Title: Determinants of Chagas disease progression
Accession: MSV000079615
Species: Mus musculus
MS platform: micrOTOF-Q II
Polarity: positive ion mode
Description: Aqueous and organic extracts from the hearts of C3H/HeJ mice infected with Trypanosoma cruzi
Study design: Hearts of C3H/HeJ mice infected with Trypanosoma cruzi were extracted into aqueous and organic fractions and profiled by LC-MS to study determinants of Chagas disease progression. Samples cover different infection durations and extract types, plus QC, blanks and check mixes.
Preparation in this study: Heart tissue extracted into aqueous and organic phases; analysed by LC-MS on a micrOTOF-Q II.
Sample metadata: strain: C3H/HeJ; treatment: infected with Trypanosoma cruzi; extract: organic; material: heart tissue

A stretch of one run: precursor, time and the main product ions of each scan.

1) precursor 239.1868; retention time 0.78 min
<pre>
95.100 ... 1626
100.054 ... 402
120.097 ... 810
121.081 ... 792
123.132 ... 10000
124.137 ... 1084
138.102 ... 1371
148.089 ... 914
166.099 ... 6567
167.105 ... 1035
239.187 ... 4609
</pre>

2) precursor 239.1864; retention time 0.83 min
<pre>
95.097 ... 1766
100.057 ... 762
120.093 ... 1512
121.081 ... 935
123.131 ... 10000
124.132 ... 1039
138.101 ... 1063
148.089 ... 2113
149.090 ... 1166
165.177 ... 427
166.098 ... 7446
167.102 ... 947
239.187 ... 7666
</pre>

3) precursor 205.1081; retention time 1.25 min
<pre>
112.128 ... 770
115.067 ... 1119
117.078 ... 1155
118.079 ... 10000
119.083 ... 922
130.075 ... 1191
132.095 ... 2238
142.078 ... 2202
143.086 ... 3850
144.092 ... 1898
145.082 ... 564
146.073 ... 5122
159.106 ... 1388
170.073 ... 1074
</pre>

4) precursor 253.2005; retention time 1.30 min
<pre>
95.098 ... 457
108.107 ... 467
109.114 ... 764
114.070 ... 690
120.093 ... 478
123.132 ... 5806
124.131 ... 669
134.108 ... 2145
152.121 ... 817
162.104 ... 955
180.115 ... 10000
181.113 ... 923
253.201 ... 4014
</pre>

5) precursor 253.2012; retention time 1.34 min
<pre>
95.102 ... 877
109.118 ... 752
114.067 ... 1310
123.132 ... 9932
124.133 ... 1316
134.109 ... 1272
135.094 ... 940
152.119 ... 1704
162.102 ... 489
180.112 ... 10000
181.115 ... 802
253.202 ... 8071
</pre>

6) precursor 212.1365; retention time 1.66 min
<pre>
94.084 ... 1747
119.075 ... 10000
168.089 ... 540
195.102 ... 2620
</pre>

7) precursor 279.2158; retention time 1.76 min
<pre>
95.099 ... 879
97.080 ... 1171
123.132 ... 9136
140.082 ... 725
142.095 ... 781
143.096 ... 837
162.135 ... 1018
178.133 ... 1617
188.114 ... 1032
206.129 ... 10000
207.139 ... 865
208.143 ... 9556
209.154 ... 725
279.220 ... 3250
</pre>

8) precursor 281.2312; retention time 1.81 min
<pre>
95.104 ... 1169
96.101 ... 751
105.087 ... 820
109.115 ... 733
119.103 ... 768
121.117 ... 873
123.129 ... 5845
124.134 ... 1832
142.102 ... 1292
180.151 ... 1117
190.131 ... 751
208.140 ... 10000
264.201 ... 1431
281.230 ... 5898
</pre>

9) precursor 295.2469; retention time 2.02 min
<pre>
109.114 ... 825
114.106 ... 890
121.115 ... 631
123.131 ... 4287
156.113 ... 1521
194.160 ... 922
204.143 ... 663
220.152 ... 663
222.160 ... 10000
223.165 ... 1715
256.270 ... 631
292.202 ... 1359
293.220 ... 1198
295.244 ... 9175
</pre>

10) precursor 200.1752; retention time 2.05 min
<pre>
91.068 ... 1194
93.084 ... 1416
95.102 ... 10000
97.083 ... 472
119.098 ... 944
</pre>

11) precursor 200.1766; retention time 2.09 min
<pre>
91.070 ... 987
93.086 ... 1163
95.101 ... 10000
96.102 ... 1163
105.087 ... 811
</pre>

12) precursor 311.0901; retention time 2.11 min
<pre>
92.065 ... 1405
108.058 ... 6240
123.132 ... 3530
154.073 ... 1224
156.024 ... 2666
156.089 ... 10000
157.088 ... 1069
173.069 ... 1957
218.035 ... 1860
230.092 ... 1321
236.174 ... 6387
237.177 ... 1405
245.114 ... 2725
309.265 ... 2148
</pre>
